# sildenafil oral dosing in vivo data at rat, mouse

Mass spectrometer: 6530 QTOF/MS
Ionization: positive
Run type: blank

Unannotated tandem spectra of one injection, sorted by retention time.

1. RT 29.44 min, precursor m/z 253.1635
(104.065,105); (105.065,276); (107.083,295); (108.055,108); (108.984,128); (109.068,100); (111.045,137); (115.052,92); (116.995,225); (117.068,99); (119.085,255); (122.059,100); (128.057,101); (129.064,175); (141.075,92); (144.958,999); (161.064,107); (172.955,688)

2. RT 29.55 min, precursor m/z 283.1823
(105.063,394); (106.909,272); (107.087,695); (111.039,254); (119.085,368); (120.945,530); (121.062,334); (121.100,514); (123.080,999); (125.059,523); (133.100,360); (135.080,255); (140.929,297); (147.078,398); (148.117,367); (151.074,325); (177.921,565); (191.104,272)

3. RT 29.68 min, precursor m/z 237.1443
(102.992,263); (105.069,999); (107.087,552); (109.061,466); (111.079,489); (111.098,348); (115.061,294); (118.923,386); (119.085,507); (120.948,573); (120.970,350); (123.076,283); (128.048,277); (130.074,250); (133.085,411); (149.120,376); (165.056,649); (192.046,258)

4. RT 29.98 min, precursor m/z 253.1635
(103.053,112); (105.071,89); (107.081,105); (108.059,65); (109.100,68); (111.042,168); (116.993,110); (118.924,80); (119.083,176); (120.088,121); (123.082,222); (128.058,68); (129.067,156); (135.115,69); (137.090,136); (144.960,729); (149.094,74); (172.953,999)

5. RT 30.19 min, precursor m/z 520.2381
(104.105,153); (184.070,157); (331.112,107); (333.128,93); (361.165,103); (389.149,117); (390.154,97); (404.174,100); (418.181,175); (420.196,365); (421.209,100); (422.212,324); (440.228,97); (464.186,144); (466.203,999); (467.209,281); (484.211,148); (502.219,121)

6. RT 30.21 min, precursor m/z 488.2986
(126.050,76); (239.081,108); (299.153,86); (309.250,80); (341.081,98); (390.266,168); (391.262,81); (392.253,102); (410.253,95); (413.268,429); (415.261,127); (434.258,408); (435.248,175); (436.248,146); (452.271,187); (470.281,470); (471.287,110); (488.293,999)

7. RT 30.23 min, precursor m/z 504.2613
(117.087,74); (123.052,87); (125.029,79); (130.065,105); (271.206,98); (406.232,134); (407.236,82); (422.233,146); (424.253,93); (436.234,90); (440.236,79); (450.240,262); (468.245,151); (486.255,999); (487.250,241); (487.345,72); (488.239,133); (504.266,886)

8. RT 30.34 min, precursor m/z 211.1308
(105.026,419); (105.063,999); (105.085,490); (107.084,643); (111.078,490); (114.032,444); (118.070,383); (119.084,351); (122.020,410); (123.052,526); (128.064,362); (131.919,352); (132.077,392); (142.074,577); (144.055,506); (151.021,569); (176.101,362); (180.079,692)

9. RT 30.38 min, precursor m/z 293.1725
(105.069,999); (105.094,281); (108.078,399); (109.100,340); (118.918,548); (120.083,356); (123.079,661); (129.072,264); (131.019,341); (144.101,305); (148.075,406); (151.069,377); (155.078,405); (157.096,340); (172.069,353); (172.930,475); (175.913,253); (189.086,278)

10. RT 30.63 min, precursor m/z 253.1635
(105.067,677); (107.083,408); (109.098,390); (110.062,250); (116.997,595); (119.084,517); (119.116,234); (121.102,454); (123.078,868); (123.114,262); (129.065,350); (131.083,264); (134.031,393); (134.104,324); (137.063,270); (144.960,999); (170.972,236); (172.954,892)

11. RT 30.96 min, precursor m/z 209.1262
(103.059,266); (105.004,267); (105.032,282); (105.063,866); (106.058,236); (107.089,999); (108.090,251); (109.078,429); (111.041,320); (116.990,262); (119.069,250); (119.978,383); (120.949,405); (121.088,390); (134.886,648); (145.057,402); (167.067,279); (173.967,596)

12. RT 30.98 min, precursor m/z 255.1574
(105.068,103); (107.083,56); (108.984,123); (109.068,70); (111.081,41); (123.077,48); (144.961,988); (145.101,47); (146.951,79); (172.954,999); (173.956,81); (174.950,42)

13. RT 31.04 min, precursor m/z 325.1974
(105.069,999); (109.067,432); (109.098,358); (119.083,469); (123.033,300); (123.077,998); (124.962,488); (131.079,376); (135.072,680); (136.073,458); (136.871,330); (136.925,307); (138.998,295); (142.077,417); (143.082,583); (173.126,520); (182.885,547); (189.128,309)

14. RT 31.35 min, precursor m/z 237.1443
(102.940,248); (103.053,250); (105.033,366); (105.072,915); (109.062,339); (109.099,316); (119.079,295); (121.104,250); (122.063,353); (123.077,999); (123.123,268); (129.072,505); (130.068,237); (133.059,395); (133.104,250); (146.066,267); (163.074,381); (164.051,431)

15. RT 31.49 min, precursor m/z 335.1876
(101.019,627); (105.032,427); (107.083,333); (109.027,584); (109.064,334); (113.097,605); (115.049,813); (115.070,618); (119.087,368); (120.073,831); (123.080,999); (169.085,531); (175.079,381); (185.087,355); (186.096,321); (203.112,741); (210.104,358); (245.085,339)

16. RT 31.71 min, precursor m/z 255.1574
(105.067,107); (107.087,48); (108.985,169); (109.019,42); (109.061,48); (111.074,68); (119.094,43); (120.957,43); (123.080,123); (129.071,69); (138.966,61); (144.961,999); (145.096,45); (146.958,162); (147.076,44); (172.956,989); (173.071,52); (174.952,145)

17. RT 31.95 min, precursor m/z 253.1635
(102.932,194); (103.053,254); (105.068,286); (107.083,129); (108.993,328); (109.066,295); (109.094,163); (111.041,230); (114.989,140); (119.088,127); (120.981,160); (121.100,180); (123.074,204); (129.072,120); (137.096,179); (144.961,377); (146.018,129); (172.954,999)

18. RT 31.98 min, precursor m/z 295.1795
(105.067,303); (107.082,999); (109.057,232); (109.098,234); (111.044,278); (114.947,203); (118.934,205); (119.081,974); (123.080,499); (124.083,274); (125.094,547); (133.063,241); (137.092,304); (164.928,261); (176.907,365); (213.001,234); (215.106,328); (221.071,229)

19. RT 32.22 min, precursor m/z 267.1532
(105.073,999); (107.081,575); (108.059,510); (113.061,821); (114.947,354); (114.995,489); (116.063,695); (117.064,515); (118.918,543); (119.085,692); (121.061,470); (123.084,649); (125.028,443); (125.088,597); (127.065,499); (132.965,338); (147.111,343); (175.107,913)

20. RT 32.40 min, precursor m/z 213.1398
(100.935,536); (105.062,293); (105.095,403); (107.080,551); (108.970,571); (120.041,476); (120.954,999); (123.076,621); (126.027,278); (129.068,851); (131.030,391); (131.933,268); (133.925,331); (142.859,421); (154.904,609); (157.056,277); (170.089,897); (172.086,583)

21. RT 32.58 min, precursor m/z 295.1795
(105.069,999); (106.072,544); (107.081,831); (109.063,451); (109.102,458); (115.045,612); (118.917,647); (122.089,585); (123.072,853); (123.109,443); (124.089,753); (125.062,503); (125.097,593); (127.069,519); (135.087,567); (188.076,469); (190.845,457); (223.057,560)

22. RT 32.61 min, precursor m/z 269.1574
(100.928,999); (100.994,435); (105.068,740); (107.044,486); (107.079,596); (109.062,700); (111.047,510); (111.087,491); (122.103,460); (128.941,435); (132.894,450); (133.107,422); (135.084,793); (144.090,489); (152.902,661); (153.065,495); (158.977,749); (186.968,635)

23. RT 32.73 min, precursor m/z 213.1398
(100.932,755); (105.076,999); (111.089,367); (114.038,641); (115.039,573); (117.027,600); (120.989,659); (121.062,602); (123.077,500); (127.037,524); (131.926,512); (132.893,713); (133.925,467); (138.963,396); (148.111,484); (158.075,589); (161.031,533); (202.890,381)

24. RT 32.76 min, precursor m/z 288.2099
(105.071,813); (107.088,488); (108.957,578); (109.026,418); (109.062,839); (109.098,609); (111.042,426); (111.100,555); (114.951,431); (121.098,999); (125.103,463); (129.089,495); (142.079,517); (144.913,414); (145.098,624); (148.903,473); (149.128,423); (162.128,454)

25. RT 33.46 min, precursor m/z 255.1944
(105.068,200); (107.087,117); (108.983,129); (109.064,83); (109.099,137); (111.078,65); (119.086,127); (121.100,119); (123.079,140); (123.106,60); (129.071,60); (133.099,66); (137.094,55); (144.960,920); (146.958,77); (172.956,999); (173.959,49); (174.952,166)

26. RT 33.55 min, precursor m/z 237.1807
(103.054,151); (105.033,143); (105.068,930); (107.084,308); (109.095,409); (110.096,140); (116.055,87); (117.065,179); (118.071,85); (119.084,539); (120.084,121); (121.064,88); (123.079,999); (124.088,92); (127.053,90); (129.067,187); (130.076,85); (193.082,93)

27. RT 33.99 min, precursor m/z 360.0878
(125.107,245); (126.096,56); (144.960,130); (146.958,81); (172.955,999); (173.958,93); (174.953,663)

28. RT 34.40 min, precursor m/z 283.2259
(105.035,999); (106.037,101); (107.085,181); (109.063,69); (109.100,173); (111.040,55); (117.068,45); (119.049,45); (119.080,121); (121.098,142); (123.116,65); (129.065,50); (133.100,87); (145.099,71); (149.059,133); (171.081,46)

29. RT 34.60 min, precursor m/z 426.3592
(101.059,62); (105.068,79); (107.085,221); (109.100,221); (111.079,64); (111.113,77); (121.100,260); (123.074,61); (123.116,110); (128.116,50); (129.075,81); (133.098,91); (135.112,102); (144.099,218); (145.102,61); (149.131,49); (309.278,999); (310.285,138)

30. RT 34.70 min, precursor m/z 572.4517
(104.106,118); (109.102,87); (123.118,49); (125.094,103); (184.072,291); (215.128,839); (216.130,129); (283.262,999); (284.265,213)

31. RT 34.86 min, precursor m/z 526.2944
(104.108,157); (105.070,76); (107.084,47); (119.087,63); (124.998,190); (184.073,999); (185.075,321); (186.077,330)

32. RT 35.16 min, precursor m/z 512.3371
(104.107,999); (105.110,45); (125.000,263); (166.063,79); (184.072,904); (185.076,72)

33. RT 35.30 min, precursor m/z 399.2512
(101.058,82); (109.101,83); (111.045,48); (123.113,47); (283.260,151); (311.294,999); (312.298,214)

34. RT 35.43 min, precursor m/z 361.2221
(111.008,999); (129.018,489); (139.003,339)

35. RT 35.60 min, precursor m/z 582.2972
(104.106,999); (184.064,122); (227.160,54); (229.138,141); (283.263,51); (311.291,76)

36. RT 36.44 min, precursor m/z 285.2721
(105.069,997); (107.048,522); (107.087,912); (109.100,999); (111.095,478); (119.083,596); (125.005,469); (131.079,737); (133.088,490); (137.097,556); (146.077,666); (151.069,443); (153.086,532); (165.066,661); (171.109,519); (193.967,725); (196.130,488); (201.153,432)

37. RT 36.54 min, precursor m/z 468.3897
(101.065,210); (104.106,338); (107.087,414); (109.098,418); (111.040,252); (111.079,356); (123.076,164); (123.113,215); (124.997,234); (125.096,177); (133.087,754); (137.094,305); (137.131,170); (145.099,289); (149.135,195); (177.168,187); (184.073,999); (221.154,176)

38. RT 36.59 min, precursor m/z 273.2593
(105.072,526); (107.088,303); (120.085,464); (121.101,430); (123.077,477); (129.069,822); (130.937,312); (131.082,493); (134.063,322); (145.107,329); (172.952,590); (172.978,323); (183.119,688); (192.087,425); (197.135,553); (211.111,391); (218.179,284); (225.130,999)

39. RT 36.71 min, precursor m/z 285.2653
(105.071,896); (107.088,564); (109.098,999); (111.040,368); (111.076,607); (121.104,519); (123.075,748); (123.115,354); (147.122,292); (157.056,220); (158.089,364); (159.087,300); (159.116,318); (163.948,227); (174.088,247); (215.101,219); (228.167,244); (241.226,341)

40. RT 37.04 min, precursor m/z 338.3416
(100.070,183); (100.109,310); (102.089,216); (104.106,973); (107.083,999); (111.082,366); (112.990,351); (121.097,581); (121.120,237); (124.999,707); (125.052,606); (125.090,248); (145.063,183); (162.135,186); (162.952,586); (164.872,206); (184.078,229); (247.033,233)

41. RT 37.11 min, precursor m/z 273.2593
(100.065,245); (102.087,280); (108.089,315); (110.988,296); (113.076,318); (113.987,243); (119.085,999); (121.096,289); (121.123,250); (130.056,305); (133.889,397); (142.067,285); (149.931,370); (156.092,401); (157.063,279); (170.113,357); (187.081,299); (225.117,402)

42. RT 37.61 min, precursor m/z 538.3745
(104.107,999); (105.112,45); (124.999,164); (184.073,917); (222.994,136); (224.990,70); (228.038,64); (246.049,381); (284.067,57); (405.198,242); (406.198,82); (417.198,97); (464.270,40)

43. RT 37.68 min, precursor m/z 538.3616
(104.107,999); (125.000,135); (160.957,41); (166.059,49); (184.075,742); (185.075,48); (222.994,132); (228.036,78); (246.047,390); (282.064,57); (284.071,41); (345.171,63); (404.310,41); (405.195,510); (406.192,68); (417.195,132); (464.272,78)

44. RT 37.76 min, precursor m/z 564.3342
(102.984,98); (104.106,999); (120.994,207); (121.105,98); (184.070,85); (222.998,526); (246.047,604); (282.068,161); (369.180,101); (371.188,157); (387.187,193); (405.197,146); (431.214,300); (433.228,139); (443.214,168); (445.231,122); (490.285,208); (546.304,140)

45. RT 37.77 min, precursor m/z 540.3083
(104.108,999); (105.108,105); (133.086,52); (135.116,54); (146.983,61); (147.075,51); (184.072,181); (202.930,51); (222.992,270); (224.990,116); (228.038,129); (246.048,626); (257.152,51); (284.066,111); (345.171,64); (405.200,132); (417.192,65); (484.271,71)

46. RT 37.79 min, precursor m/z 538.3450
(104.107,999); (125.000,85); (163.006,59); (166.063,60); (178.969,58); (180.969,68); (184.073,742); (185.081,52); (186.974,67); (222.995,322); (228.030,91); (246.048,416); (345.181,64); (405.202,633); (406.199,137); (417.197,235); (418.199,94); (464.268,189)

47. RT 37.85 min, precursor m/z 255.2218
(104.106,198); (105.070,410); (109.099,198); (111.079,190); (112.963,169); (117.086,286); (120.952,294); (123.073,338); (123.945,168); (138.965,450); (144.961,915); (145.960,167); (158.105,199); (161.983,275); (162.078,231); (172.953,999); (174.943,191); (185.033,215)

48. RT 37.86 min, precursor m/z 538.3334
(104.107,999); (105.108,99); (178.975,80); (184.071,566); (185.075,228); (222.995,303); (224.983,75); (226.034,90); (228.032,116); (246.049,624); (345.180,81); (405.195,895); (406.203,192); (407.207,79); (417.193,225); (464.269,96); (465.285,74); (484.271,111)

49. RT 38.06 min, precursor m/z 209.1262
(102.994,476); (103.991,408); (105.029,999); (110.069,381); (110.098,455); (114.999,499); (115.053,766); (116.974,918); (119.077,592); (119.987,390); (120.955,574); (123.091,450); (127.065,681); (132.901,780); (132.925,675); (132.952,549); (133.014,415); (134.903,379)

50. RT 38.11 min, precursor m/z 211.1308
(100.050,204); (104.060,607); (104.960,165); (108.054,224); (116.995,305); (117.016,181); (120.947,632); (122.979,267); (123.067,145); (126.908,240); (131.929,999); (134.891,223); (134.968,183); (139.077,350); (139.101,165); (142.057,216); (142.099,222); (156.043,181)

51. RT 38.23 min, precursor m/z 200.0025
(100.930,352); (102.040,204); (102.932,311); (103.052,368); (104.951,202); (105.067,277); (107.040,303); (109.070,918); (113.967,999); (116.970,596); (117.056,322); (118.061,207); (122.942,583); (128.040,318); (131.061,290); (138.076,220); (139.961,194); (178.032,187)

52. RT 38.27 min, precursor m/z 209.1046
(102.996,280); (103.062,340); (103.967,468); (105.069,423); (107.052,443); (114.996,611); (116.973,421); (116.997,470); (120.955,999); (121.024,206); (123.085,187); (127.049,362); (130.059,190); (136.075,507); (142.062,200); (148.071,659); (152.066,605); (166.056,184)

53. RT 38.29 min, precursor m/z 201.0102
(100.934,748); (103.052,389); (109.059,369); (113.973,309); (114.952,970); (115.969,229); (116.973,429); (118.097,460); (118.916,457); (120.947,999); (122.950,300); (129.069,336); (131.071,567); (131.102,547); (144.954,259); (147.096,423); (158.013,288); (176.061,686)

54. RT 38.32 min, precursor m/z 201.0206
(100.929,999); (100.952,486); (101.016,356); (101.973,228); (109.977,162); (112.970,331); (114.980,519); (118.911,187); (119.028,179); (119.969,400); (122.960,596); (129.076,126); (130.978,387); (132.062,312); (144.072,214); (146.016,153); (146.049,125); (157.062,248)

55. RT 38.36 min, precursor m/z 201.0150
(101.948,375); (104.000,458); (104.060,999); (105.063,293); (109.041,281); (113.968,192); (114.965,450); (115.015,198); (115.041,259); (116.992,264); (122.933,398); (122.957,248); (128.068,191); (134.892,269); (148.922,609); (148.957,246); (159.090,400); (178.068,388)

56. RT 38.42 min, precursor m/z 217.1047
(100.923,437); (101.947,399); (105.072,439); (107.078,390); (108.054,455); (109.067,395); (112.954,247); (113.965,255); (116.980,269); (118.920,278); (119.093,317); (120.074,482); (122.949,577); (123.072,247); (128.949,320); (131.931,545); (140.911,302); (140.954,999)

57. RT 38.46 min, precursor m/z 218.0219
(100.928,999); (101.013,249); (103.001,367); (103.031,377); (106.068,316); (113.950,310); (114.003,251); (114.919,298); (114.956,438); (115.055,318); (116.978,734); (118.919,339); (120.084,499); (122.948,393); (134.095,660); (145.089,558); (171.093,225); (203.060,277)

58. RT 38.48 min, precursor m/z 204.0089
(100.931,999); (102.031,642); (103.055,300); (106.064,250); (110.975,282); (114.949,211); (114.978,211); (116.976,830); (118.060,211); (122.051,287); (122.939,343); (130.921,244); (132.064,420); (132.870,322); (136.873,230); (146.103,562); (146.147,368); (152.041,184)

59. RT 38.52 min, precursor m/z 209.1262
(101.025,334); (104.993,523); (105.027,838); (105.063,294); (107.927,348); (111.051,416); (117.021,999); (120.080,349); (124.066,507); (130.064,388); (130.926,395); (133.080,364); (133.905,627); (134.092,310); (134.889,793); (141.058,334); (170.023,322); (184.054,409)

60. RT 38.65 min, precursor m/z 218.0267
(100.947,725); (102.035,512); (102.930,776); (102.953,515); (102.996,988); (104.057,480); (107.074,607); (108.920,502); (111.870,987); (113.962,595); (114.986,440); (115.053,748); (116.992,976); (118.927,634); (122.946,542); (123.077,999); (147.093,610); (174.090,456)

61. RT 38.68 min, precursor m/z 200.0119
(101.038,292); (102.994,231); (103.945,616); (108.046,999); (109.051,309); (113.960,810); (114.957,653); (114.993,580); (116.978,631); (117.069,218); (128.053,463); (139.065,290); (139.104,485); (141.073,233); (146.020,379); (146.045,259); (147.021,402); (155.070,320)

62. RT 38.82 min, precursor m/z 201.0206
(100.934,551); (102.892,164); (105.076,263); (111.077,510); (111.109,158); (113.969,337); (113.987,201); (114.962,999); (121.062,401); (121.098,188); (122.944,265); (129.056,403); (138.932,324); (138.968,519); (142.941,188); (160.123,350); (160.194,174); (163.088,610)

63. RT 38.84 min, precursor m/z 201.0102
(100.930,355); (100.956,291); (103.050,581); (104.062,239); (107.009,393); (108.047,191); (108.976,282); (109.068,179); (113.973,190); (114.961,999); (116.068,229); (122.944,266); (123.073,393); (131.035,235); (138.942,188); (154.063,233); (169.010,613); (169.106,203)

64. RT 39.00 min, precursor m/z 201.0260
(100.935,402); (100.978,274); (106.962,237); (108.058,462); (108.117,203); (113.963,999); (114.020,313); (116.064,213); (118.056,338); (118.082,350); (128.061,338); (128.081,312); (129.061,194); (141.066,195); (153.992,226); (165.969,218); (168.081,291); (180.016,273)

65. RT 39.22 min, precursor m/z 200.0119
(100.933,862); (102.943,502); (108.039,679); (108.094,290); (110.950,300); (114.969,518); (115.057,361); (117.035,368); (124.087,332); (124.147,284); (126.918,859); (128.060,999); (138.967,349); (142.044,352); (153.045,578); (155.063,295); (164.051,314); (174.124,925)

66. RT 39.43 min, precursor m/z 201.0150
(100.941,362); (103.030,313); (105.068,236); (108.042,237); (117.968,378); (118.057,219); (119.045,209); (120.947,168); (121.869,300); (123.050,477); (123.086,254); (127.049,262); (130.063,171); (136.841,138); (142.141,201); (144.076,279); (145.091,999); (145.131,139)

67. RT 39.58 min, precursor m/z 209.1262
(103.000,999); (104.057,498); (105.036,407); (105.077,300); (106.939,457); (116.993,335); (118.913,200); (120.087,420); (120.946,228); (122.055,397); (122.970,393); (127.059,256); (133.908,637); (134.897,792); (135.054,202); (137.057,228); (142.053,193); (146.103,346)

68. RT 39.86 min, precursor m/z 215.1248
(102.974,331); (107.897,530); (109.098,421); (111.982,717); (112.966,421); (116.993,390); (117.068,375); (119.069,293); (120.956,529); (123.062,999); (125.034,376); (128.067,328); (129.000,301); (138.965,744); (146.090,431); (155.907,408); (160.100,603); (189.232,344)

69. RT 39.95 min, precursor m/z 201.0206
(101.941,343); (104.994,591); (105.091,254); (112.153,267); (113.946,256); (114.901,462); (114.961,648); (117.047,273); (120.947,332); (122.945,999); (125.079,272); (128.061,428); (133.038,315); (133.896,396); (140.942,398); (140.969,238); (146.113,246); (174.118,268)

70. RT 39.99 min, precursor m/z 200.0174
(100.930,944); (100.960,479); (102.039,569); (102.887,323); (105.042,305); (108.035,355); (108.080,525); (108.099,303); (113.967,783); (115.955,666); (116.931,362); (118.934,459); (121.061,315); (128.048,818); (130.019,495); (147.017,405); (156.079,618); (159.094,999)
